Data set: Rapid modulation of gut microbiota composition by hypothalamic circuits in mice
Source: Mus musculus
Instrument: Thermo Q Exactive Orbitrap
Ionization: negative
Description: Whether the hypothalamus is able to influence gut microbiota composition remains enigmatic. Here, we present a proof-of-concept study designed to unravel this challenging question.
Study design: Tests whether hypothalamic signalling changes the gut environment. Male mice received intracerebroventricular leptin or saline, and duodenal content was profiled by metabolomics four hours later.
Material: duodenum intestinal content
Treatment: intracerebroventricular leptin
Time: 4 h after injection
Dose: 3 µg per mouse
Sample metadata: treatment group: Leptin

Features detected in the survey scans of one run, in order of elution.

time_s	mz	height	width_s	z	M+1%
977	165.0568	4.4e4	32	-	-
977	229.1561	3.9e4	54	-	-
977	175.9695	3.2e4	32	-	-
980	91.0276	4.3e5	45	-	-
980	236.0053	3.9e4	22	-	-
980	171.0074	3.8e4	58	-	-
980	295.2279	3.6e4	54	-	-
983	187.8618	3.9e5	10	-	-
983	160.8431	3.9e5	10	-	-
983	189.8589	2.5e5	10	-	-
983	90.9801	2.1e5	13	-	-
983	251.1150	5.3e4	16	-	-
983	118.0240	4.6e4	109	-	-
990	219.1103	4.3e5	13	-	-
990	241.0920	3.4e5	16	-	-
990	131.0837	2.8e5	10	-	-
990	533.1044	2.7e5	16	-	-
990	236.1002	2.3e5	16	-	-
990	183.1134	2.2e5	16	-	-
990	109.0420	7.9e4	331	-	-
990	209.0817	7.0e4	13	-	-
990	345.2145	6.5e4	19	-	-
990	154.9998	5.4e4	16	-	-
990	129.0329	5.0e4	61	-	-
993	182.9975	1.2e5	83	-	-
993	258.0817	1.0e5	26	-	-
993	309.0792	7.4e4	13	-	-
993	192.0675	5.5e4	144	-	-
993	143.0362	4.6e4	22	-	-
996	229.0057	8.6e4	32	-	-
996	140.0366	5.5e4	154	-	-
996	299.0959	4.6e4	16	-	-
1000	255.1097	2.6e5	13	-	-
1000	126.0209	9.7e4	13	-	-
1000	200.0937	2.9e4	48	-	-
1000	69.0095	2.9e4	64	-	-
1000	280.2363	2.3e4	45	-	-
1003	182.9807	9.4e4	22	-	-
1003	96.0100	5.1e4	35	-	-
1003	116.0729	3.2e4	35	-	-
1006	160.8430	7.6e5	16	-	-
1006	162.8402	7.3e5	16	-	-
1006	189.8589	7.1e5	16	-	-
1006	214.8805	4.4e5	13	-	-
1006	164.8371	2.2e5	16	-	-
1006	568.3101	5.7e4	19	-	-
1009	225.0999	1.6e5	19	-	-
1009	182.9973	1.4e5	64	-	-
1009	154.9294	3.8e4	19	-	-
1012	185.0131	6.2e4	39	-	-
1012	229.9528	2.5e4	32	-	-
1016	235.9539	5.0e5	51	-	-
1016	172.9587	9.2e4	51	-	-
1016	291.0285	8.5e4	13	-	-
1019	145.0995	2.1e5	19	-	-
1019	218.9647	1.7e5	144	-	-
1019	90.9849	7.4e4	80	-	-
1019	453.2859	7.3e4	80	-	-
1019	142.9829	5.1e4	93	-	-
1019	114.0208	4.4e4	35	-	-
1019	313.9312	3.9e4	13	-	-
1022	129.0400	2.5e5	42	-	-
1022	244.1667	9.9e4	13	-	-
1022	236.9536	5.6e4	55	-	-
1022	185.0939	5.4e4	90	-	-
1022	155.8753	4.1e4	48	-	-
1022	311.2230	3.7e4	52	-	-
1022	325.2386	2.9e4	29	-	-
1022	151.0413	2.7e4	26	-	-
1025	175.0257	9.8e4	122	-	-
1025	194.0830	5.5e4	109	-	-
1025	132.0679	4.9e4	77	-	-
1025	185.0575	3.5e4	22	-	-
1028	68.9958	3.5e5	22	-	-
1028	225.0998	2.5e5	13	-	-
1028	208.9353	9.4e4	106	-	-
1028	164.9485	8.6e4	58	-	-
1028	327.2332	6.2e4	238	-	-
1028	269.0880	4.4e4	45	-	-
1028	88.0412	4.2e4	74	-	-
1032	255.1098	2.1e5	16	-	-
1032	229.0060	8.6e4	38	-	-
1032	237.9504	4.0e4	81	-	-
1032	172.0990	3.9e4	71	-	-
1035	90.9816	3.7e5	19	-	-
1035	355.1374	1.3e5	10	-	-
1035	182.9978	1.2e5	61	-	-
1035	217.9922	6.7e4	48	-	-
1035	780.3171	3.1e4	32	-	-
1038	182.9795	8.4e4	10	-	-
1038	96.0100	6.1e4	23	-	-
1038	173.0577	3.8e4	148	-	-
1038	182.8976	2.9e4	19	-	-
1038	183.0563	2.1e4	32	-	-
1041	107.9951	7.0e4	32	-	-
1041	145.9509	5.0e4	222	-	-
1041	159.0674	4.9e4	103	-	-
1044	248.9220	1.6e5	129	-	-
1044	154.9294	4.6e4	26	-	-
1044	224.0416	4.1e4	135	-	-
1048	181.9482	8.1e4	42	-	-
1048	61.9865	5.9e4	55	-	-
1048	210.9321	5.2e4	113	-	-
1048	188.9338	5.0e4	84	-	-
1048	135.0519	3.6e4	71	-	-
1051	90.9807	3.8e5	26	-	-
1051	248.9604	1.1e5	132	-	-
1057	91.0276	3.9e5	36	-	-
1057	92.0351	7.7e4	218	-	-
1057	88.0046	5.0e4	36	-	-
1057	143.0725	4.2e4	58	-	-
1057	73.0297	3.7e4	141	-	-
1057	154.0588	2.7e4	36	-	-
1061	268.1048	2.0e5	19	-	-
1061	241.0945	1.7e5	23	-	-
1061	211.0844	1.2e5	23	-	-
1061	104.9551	6.3e4	129	-	-
1061	146.9732	5.9e4	148	-	-
1061	162.9835	5.1e4	155	-	-
1061	84.9912	4.0e4	74	-	-
1061	283.2643	2.8e4	29	-	-
1064	69.0095	4.8e4	103	-	-
1064	90.9115	3.6e4	26	-	-
1064	450.2855	2.8e4	49	-	-
1067	90.9815	4.0e5	29	-	-
1067	159.9731	8.0e4	154	-	-
1067	238.9320	4.2e4	87	-	-
1067	327.0947	3.8e4	19	-	-
1067	163.0413	3.1e4	65	-	-
1067	151.0624	2.8e4	26	-	-
1070	90.9944	1.5e5	39	-	-
1070	178.9213	3.6e4	45	-	-
1074	68.9958	3.4e5	26	-	-
1074	96.0100	5.1e4	52	-	-
1074	154.9294	4.3e4	42	-	-
1074	221.9032	3.7e4	16	-	-
1077	144.0466	3.8e4	78	-	-
1077	160.0449	2.8e4	23	-	-
1080	128.0392	4.0e4	29	-	-
1080	152.9971	2.9e4	26	-	-
1083	88.9886	5.3e4	64	-	-
1083	116.9085	4.7e4	87	-	-
1083	401.2913	4.2e4	94	-	-
1083	170.8344	2.9e4	19	-	-
1087	68.9958	3.5e5	83	-	-
1087	274.1519	1.1e5	13	-	-
1090	257.8193	3.4e5	13	-	-
1090	255.8221	3.2e5	13	-	-
1090	235.9265	1.8e5	16	-	-
1090	197.8086	9.5e4	13	-	-
1090	92.9286	5.8e4	39	-	-
1090	163.8740	5.4e4	42	-	-
1090	127.0526	4.6e4	68	-	-
1090	182.9782	4.2e4	23	-	-
1090	185.8461	3.1e4	22	-	-
1090	135.9222	3.0e4	26	-	-
1093	91.0281	3.8e5	23	-	-
1093	188.9339	4.7e4	58	-	-
1093	144.9246	4.0e4	74	-	-
1093	136.9110	3.4e4	42	-	-
1093	260.9160	3.3e4	39	-	-
1096	216.1359	1.4e5	10	-	-
1096	226.0654	5.4e4	158	-	-
1096	82.9466	4.6e4	64	-	-
1096	295.2281	3.5e4	61	-	-
1099	141.0318	4.2e4	48	-	-
1099	126.0210	3.8e4	39	-	-
1099	155.0473	3.6e4	58	-	-
1099	226.9098	3.2e4	22	-	-
1099	311.2229	3.1e4	39	-	-
1106	246.1460	3.5e5	16	-	-
1106	570.2281	1.1e5	19	-	-
1106	136.0358	7.1e4	61	-	-
1106	88.0046	5.3e4	16	-	-
1106	229.1561	3.1e4	35	-	-
1109	91.0274	5.1e5	45	-	-
1109	91.0147	1.5e5	22	-	-
1109	114.9911	4.9e4	170	-	-
1109	170.9454	4.7e4	74	-	-
1109	180.0536	2.3e4	22	-	-
1112	84.9912	4.2e4	38	-	-
1112	248.8871	3.4e4	42	-	-
1115	102.0206	2.2e5	29	-	-
1115	260.1362	1.8e5	10	-	-
1115	313.2386	1.1e5	45	-	-
1115	107.9951	6.1e4	42	-	-
1115	197.0675	4.5e4	106	-	-
1115	174.0417	4.2e4	48	-	-
1115	172.0989	3.5e4	38	-	-
1115	237.9504	3.4e4	32	-	-
1115	134.0009	3.4e4	19	-	-
1115	153.0318	2.6e4	22	-	-
1122	182.9814	8.0e4	26	-	-
1122	185.0131	4.0e4	67	-	-
1122	142.9974	3.8e4	45	-	-
1122	339.1421	2.5e4	13	-	-
1125	128.0392	4.1e4	22	-	-
1128	182.9978	9.0e4	29	-	-
1128	213.9114	5.1e4	100	-	-
1128	73.0292	2.6e4	22	-	-
